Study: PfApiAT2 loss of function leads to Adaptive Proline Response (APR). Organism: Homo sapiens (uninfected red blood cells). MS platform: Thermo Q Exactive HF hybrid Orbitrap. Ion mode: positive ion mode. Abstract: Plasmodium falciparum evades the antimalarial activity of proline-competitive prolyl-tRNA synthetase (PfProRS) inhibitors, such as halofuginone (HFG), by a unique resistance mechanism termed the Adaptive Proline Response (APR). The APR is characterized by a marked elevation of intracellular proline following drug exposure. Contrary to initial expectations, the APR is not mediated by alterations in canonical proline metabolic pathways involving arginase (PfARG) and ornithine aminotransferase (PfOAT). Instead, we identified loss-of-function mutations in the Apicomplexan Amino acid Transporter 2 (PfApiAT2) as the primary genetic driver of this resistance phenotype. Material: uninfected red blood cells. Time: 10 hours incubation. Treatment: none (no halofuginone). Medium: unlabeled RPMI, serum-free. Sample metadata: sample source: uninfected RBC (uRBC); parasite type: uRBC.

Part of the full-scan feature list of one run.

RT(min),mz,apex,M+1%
1.91,281.128,2.5e5,-
1.91,297.123,2.2e5,-
1.91,269.211,2.2e5,-
1.92,74.096,6.9e5,-
1.92,484.163,5.8e5,30
1.92,368.389,3.6e5,37
1.92,217.158,3.4e5,-
1.92,347.159,2.2e5,-
1.92,399.250,7.9e5,17
1.92,560.501,6.4e5,41
1.92,303.289,4.6e5,20
1.92,146.060,3.7e5,-
1.92,389.170,3.0e5,30
1.92,242.102,2.4e5,-
1.92,518.493,2.3e5,45
1.92,274.165,2.3e5,-
1.93,289.273,5.0e5,-
1.93,299.139,6.2e5,-
1.93,99.044,3.4e5,-
1.93,283.190,2.5e5,-
1.93,486.160,2.3e5,-
1.93,703.706,9.9e5,45
1.93,375.155,6.7e5,-
1.93,107.070,4.2e5,-
1.93,357.144,4.0e5,-
1.93,292.284,4.0e5,-
1.93,352.357,3.7e5,-
1.93,388.354,3.6e5,-
1.94,75.074,1.2e6,-
1.94,164.107,4.6e5,-
1.95,275.258,1.9e6,18
1.95,368.378,2.1e5,-
1.95,409.175,1.7e6,20
1.95,163.148,2.6e5,-
1.95,339.053,2.4e5,-
1.95,254.248,2.4e5,-
1.95,509.279,2.3e5,-
1.95,268.263,2.2e5,-
1.96,75.074,1.5e6,-
1.96,84.584,1.0e6,-
1.96,339.323,7.4e5,-
1.96,75.185,6.3e5,-
1.96,240.232,3.3e5,-
1.96,84.835,3.3e5,-
1.96,337.637,2.7e5,-
1.96,181.159,2.6e5,-
1.96,184.170,2.1e5,-
1.96,208.169,6.2e5,-
1.96,75.073,4.4e5,-
1.96,303.304,3.6e5,-
1.97,408.307,6.5e5,-
1.97,209.154,6.2e5,22
1.97,358.308,4.9e5,-
1.97,173.132,4.8e5,-
1.97,191.143,4.2e5,-
1.97,724.527,3.9e5,63
1.97,356.279,3.3e5,-
1.97,245.175,2.8e5,-
1.97,381.263,2.8e5,-
1.97,250.178,2.7e5,-
1.97,170.154,2.7e5,-
1.97,561.310,2.5e5,-
1.97,256.227,2.1e5,-
1.97,673.659,9.9e5,40
1.97,376.297,3.6e5,-
1.97,120.056,7.2e5,-
1.97,469.187,3.5e5,-
1.97,191.179,2.2e5,-
1.98,324.325,5.8e5,24
1.98,319.299,5.6e5,-
1.98,647.644,1.4e6,44
1.98,478.197,1.3e6,31
1.98,325.118,6.9e5,-
1.98,542.250,5.5e5,28
1.98,235.169,4.1e5,-
1.98,247.227,3.8e5,-
1.98,239.128,2.9e5,-
1.98,144.982,2.7e5,-
1.98,293.283,2.5e5,-
1.99,269.128,1.7e6,18
1.99,500.179,2.6e5,-
1.99,316.175,2.3e5,-
2.00,271.108,3.7e5,27
2.00,645.291,2.6e5,-
2.00,619.613,2.1e5,-
2.00,308.294,9.0e5,23
2.00,253.180,3.6e5,-
2.00,621.628,3.4e5,-
2.00,448.186,3.1e5,32
2.01,192.138,7.8e5,11
2.01,376.318,1.2e6,-
2.01,329.149,6.9e5,20
2.01,364.342,2.3e5,-
2.01,327.264,2.3e5,-
2.01,347.315,2.2e5,-
2.01,224.092,1.4e6,16
2.01,212.201,9.2e5,12
2.01,333.299,6.2e5,-
2.01,595.255,5.7e5,37
2.01,350.326,5.5e5,24
